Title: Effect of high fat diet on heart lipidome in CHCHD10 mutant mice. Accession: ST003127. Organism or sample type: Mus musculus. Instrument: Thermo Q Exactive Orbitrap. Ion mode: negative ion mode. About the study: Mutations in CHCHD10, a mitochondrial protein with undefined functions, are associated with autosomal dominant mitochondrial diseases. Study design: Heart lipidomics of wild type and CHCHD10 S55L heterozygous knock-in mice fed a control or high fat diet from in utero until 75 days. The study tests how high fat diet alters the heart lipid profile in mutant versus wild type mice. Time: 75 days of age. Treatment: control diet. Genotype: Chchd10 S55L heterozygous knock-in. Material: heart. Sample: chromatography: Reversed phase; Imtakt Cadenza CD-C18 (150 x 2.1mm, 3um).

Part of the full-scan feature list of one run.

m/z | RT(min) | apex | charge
420.2511 | 3.32 | 1.3e6 | 1
568.2692 | 4.32 | 8.7e5 | 1
619.2896 | 4.46 | 1.0e7 | 1
311.1690 | 4.52 | 1.8e6 | 1
595.2899 | 4.56 | 1.5e6 | 1
507.2732 | 4.97 | 9.5e5 | 1
612.3313 | 5.03 | 8.1e6 | 1
621.3049 | 5.03 | 2.2e6 | 1
325.1843 | 5.21 | 2.3e6 | 1
507.2728 | 5.21 | 6.8e5 | 1
524.2783 | 5.25 | 1.7e7 | 1
588.3309 | 5.25 | 1.0e7 | 1
592.2659 | 5.25 | 9.2e5 | 1
538.3151 | 5.27 | 8.2e5 | 1
564.3307 | 5.36 | 2.6e7 | 1
621.3046 | 5.36 | 1.9e6 | 1
632.3182 | 5.36 | 1.7e6 | 1
581.3209 | 5.38 | 9.9e5 | 1
504.3098 | 5.38 | 7.6e5 | 1
614.3466 | 5.40 | 7.5e5 | 1
500.2784 | 5.44 | 9.6e6 | 1
552.2734 | 5.46 | 1.2e6 | 1
568.2658 | 5.46 | 6.6e5 | 1
571.2888 | 5.56 | 2.0e6 | 1
564.3308 | 5.58 | 1.8e7 | 1
476.2782 | 5.58 | 6.2e6 | 1
632.3184 | 5.58 | 1.3e6 | 1
319.2278 | 5.58 | 1.1e6 | 1
581.3210 | 5.58 | 7.0e5 | -
526.2944 | 5.60 | 7.2e5 | 1
339.1999 | 5.68 | 2.1e6 | 1
590.3468 | 5.70 | 2.5e6 | 1
597.3050 | 5.70 | 1.8e6 | 1
614.3468 | 5.72 | 1.8e6 | 1
509.2885 | 5.75 | 2.7e6 | 1
483.2732 | 5.81 | 2.7e6 | 1
526.2943 | 5.89 | 3.0e6 | 1
540.3312 | 5.95 | 3.6e6 | 1
634.3341 | 6.11 | 1.5e6 | 1
583.3366 | 6.11 | 8.3e5 | 1
566.3463 | 6.13 | 1.8e7 | 1
1061.6794 | 6.15 | 1.0e6 | 1
460.2834 | 6.15 | 6.5e5 | 1
452.2783 | 6.17 | 6.8e5 | 1
540.3306 | 6.19 | 7.2e7 | 1
1035.6634 | 6.19 | 3.5e6 | 1
608.3182 | 6.19 | 3.5e6 | 1
480.3095 | 6.19 | 3.2e6 | 1
557.3206 | 6.19 | 2.0e6 | 1
530.3018 | 6.19 | 1.3e6 | 1
1103.6503 | 6.19 | 8.5e5 | 1
592.3029 | 6.19 | 6.8e5 | -
676.3055 | 6.21 | 6.8e5 | 1
528.3096 | 6.23 | 8.0e5 | 1
573.3900 | 6.31 | 2.8e7 | 1
485.3376 | 6.31 | 4.5e6 | 1
572.3840 | 6.31 | 1.9e6 | -
641.3777 | 6.31 | 1.8e6 | 1
590.3803 | 6.31 | 1.0e6 | 1
513.3690 | 6.31 | 9.5e5 | 1
568.3523 | 6.32 | 7.7e5 | -
452.2783 | 6.40 | 1.7e7 | 1
520.2655 | 6.40 | 1.4e6 | 1
621.3125 | 6.50 | 6.9e5 | 1
485.3376 | 6.52 | 3.5e7 | 1
553.3253 | 6.52 | 2.3e6 | 1
971.6832 | 6.52 | 1.3e6 | 1
570.3159 | 6.52 | 1.0e6 | 1
993.6652 | 6.52 | 6.7e5 | 1
484.3315 | 6.54 | 2.3e6 | -
964.6386 | 6.54 | 1.1e6 | 1
986.6211 | 6.54 | 6.6e5 | 1
478.2939 | 6.56 | 1.5e7 | 1
546.2813 | 6.56 | 1.1e6 | 1
599.3202 | 6.62 | 2.7e7 | 1
524.3355 | 6.62 | 1.9e6 | 1
667.3079 | 6.64 | 1.4e6 | 1
524.2996 | 6.69 | 1.3e6 | 1
459.2942 | 6.71 | 3.7e6 | 1
698.2869 | 6.71 | 1.2e6 | 1
554.3466 | 6.79 | 1.5e6 | 1
436.2835 | 6.91 | 7.0e6 | 1
504.2713 | 6.91 | 8.3e5 | 1
511.3043 | 6.91 | 6.9e5 | 1
466.2940 | 7.05 | 7.7e5 | 1
462.2996 | 7.07 | 4.2e6 | 1
568.3627 | 7.19 | 1.5e6 | 1
297.2433 | 7.46 | 6.7e5 | 1
636.3494 | 7.48 | 4.6e6 | -
620.3339 | 7.48 | 8.7e5 | -
568.3618 | 7.50 | 8.8e7 | 1
1091.7255 | 7.50 | 4.6e6 | 1
508.3404 | 7.50 | 3.2e6 | 1
585.3518 | 7.50 | 2.7e6 | 1
558.3332 | 7.50 | 1.6e6 | 1
480.3095 | 7.52 | 1.5e6 | 1
1159.7127 | 7.52 | 1.4e6 | 1
637.3529 | 7.53 | 1.5e6 | -
704.3369 | 7.55 | 1.1e6 | 1
594.3778 | 7.57 | 1.3e6 | 1
485.0689 | 7.65 | 1.1e6 | 1
480.3094 | 7.81 | 5.4e7 | 1
983.6084 | 7.81 | 1.7e6 | 1
565.2875 | 7.81 | 1.7e6 | 1
548.2969 | 7.83 | 4.1e6 | 1
961.6265 | 7.83 | 3.1e6 | 1
616.2844 | 7.83 | 1.0e6 | 1
506.3250 | 7.89 | 8.6e5 | 1
582.3787 | 8.30 | 1.2e6 | 1
303.2334 | 8.42 | 7.8e5 | 1
464.3152 | 8.52 | 2.4e6 | 1
596.3943 | 9.19 | 1.2e6 | 1
923.5075 | 9.23 | 1.1e6 | 1
465.3048 | 9.31 | 4.5e6 | 1
923.5081 | 9.52 | 6.4e5 | 1
923.5082 | 9.83 | 6.9e5 | 1
923.5077 | 11.49 | 1.3e6 | 1
854.4995 | 11.97 | 8.5e5 | 1
769.5038 | 12.32 | 3.5e6 | 1
830.4996 | 12.56 | 1.3e6 | 1
881.5205 | 12.75 | 6.5e5 | 1
819.5199 | 13.09 | 9.0e5 | 1
745.5040 | 13.52 | 8.6e5 | 1
898.5617 | 13.68 | 1.7e6 | 1
824.5458 | 13.68 | 7.5e5 | -
882.5267 | 13.74 | 1.0e6 | 1
848.5458 | 13.76 | 1.3e6 | 1
769.5035 | 13.78 | 8.8e5 | 1
881.5198 | 13.80 | 1.5e6 | -
771.5186 | 14.02 | 9.9e6 | 1
839.5062 | 14.02 | 1.1e6 | 1
806.4981 | 14.12 | 2.3e6 | 1
745.5504 | 14.20 | 2.2e6 | 1
874.5603 | 14.28 | 4.0e7 | 1
942.5475 | 14.28 | 3.6e6 | 1
832.5137 | 14.28 | 2.1e6 | -
891.5503 | 14.28 | 1.9e6 | 1
864.5322 | 14.28 | 1.0e6 | 1
1010.5350 | 14.28 | 8.3e5 | 1
959.5367 | 14.28 | 6.5e5 | -
857.5186 | 14.41 | 3.0e7 | 1
925.5061 | 14.41 | 2.1e6 | 1
824.5450 | 14.41 | 1.9e6 | 1
942.4951 | 14.43 | 6.9e5 | 1
810.5081 | 14.49 | 1.1e6 | 1
883.5341 | 14.55 | 3.0e7 | 1
951.5217 | 14.57 | 2.2e6 | 1
821.5342 | 14.59 | 1.1e6 | 1
968.5117 | 14.59 | 6.9e5 | 1
760.4923 | 14.61 | 4.6e6 | 1
774.5292 | 14.63 | 2.0e6 | 1
782.4981 | 14.78 | 9.6e5 | 1
833.5189 | 14.80 | 8.9e6 | 1
900.5762 | 14.80 | 9.1e5 | 1
901.5068 | 14.80 | 6.7e5 | 1
800.5449 | 14.86 | 6.1e6 | 1
850.5603 | 14.92 | 3.1e7 | 1
918.5475 | 14.92 | 2.8e6 | 1
867.5501 | 14.92 | 1.5e6 | 1
808.5135 | 14.92 | 1.5e6 | 1
840.5320 | 14.92 | 8.3e5 | 1
986.5348 | 14.92 | 6.5e5 | 1
859.5337 | 14.96 | 1.0e7 | 1
876.5757 | 15.05 | 2.0e6 | 1
824.5451 | 15.07 | 2.8e6 | 1
786.5080 | 15.09 | 1.9e7 | 1
769.5028 | 15.09 | 6.7e5 | 1
854.4955 | 15.13 | 2.0e6 | 1
871.4855 | 15.13 | 6.6e5 | 1
790.5023 | 15.15 | 1.0e6 | 1
758.4980 | 15.19 | 1.8e6 | 1
733.5506 | 15.19 | 1.2e6 | 1
736.4925 | 15.27 | 3.7e6 | 1
816.5324 | 15.36 | 1.2e6 | 1
826.5607 | 15.38 | 5.4e7 | 1
894.5477 | 15.38 | 3.6e6 | 1
843.5501 | 15.38 | 1.8e6 | 1
859.5339 | 15.42 | 6.2e6 | 1
760.4919 | 15.46 | 6.8e5 | 1
745.5026 | 15.50 | 1.4e7 | 1
813.4907 | 15.56 | 9.3e5 | 1
747.5126 | 15.58 | 2.0e6 | 1
763.5608 | 15.58 | 7.5e5 | 1
885.5499 | 15.60 | 5.9e6 | 1
1195.7318 | 15.60 | 7.6e5 | 1
871.5343 | 15.66 | 4.5e6 | 1
771.5181 | 15.66 | 2.2e6 | 1
712.4925 | 15.71 | 2.5e6 | 1
1179.7369 | 15.71 | 1.7e6 | 1
812.5229 | 15.71 | 7.9e5 | 1
762.5079 | 15.75 | 9.1e6 | 1
808.5138 | 15.75 | 9.7e5 | 1
830.4962 | 15.75 | 9.5e5 | 1
897.5498 | 15.75 | 7.0e5 | 1
753.5417 | 15.77 | 1.2e7 | 1
752.5358 | 15.77 | 8.6e5 | -
902.5918 | 15.79 | 9.6e5 | 1
773.5336 | 15.83 | 1.3e7 | 1
944.5632 | 15.87 | 9.5e5 | 1
788.5202 | 15.89 | 9.1e5 | 1
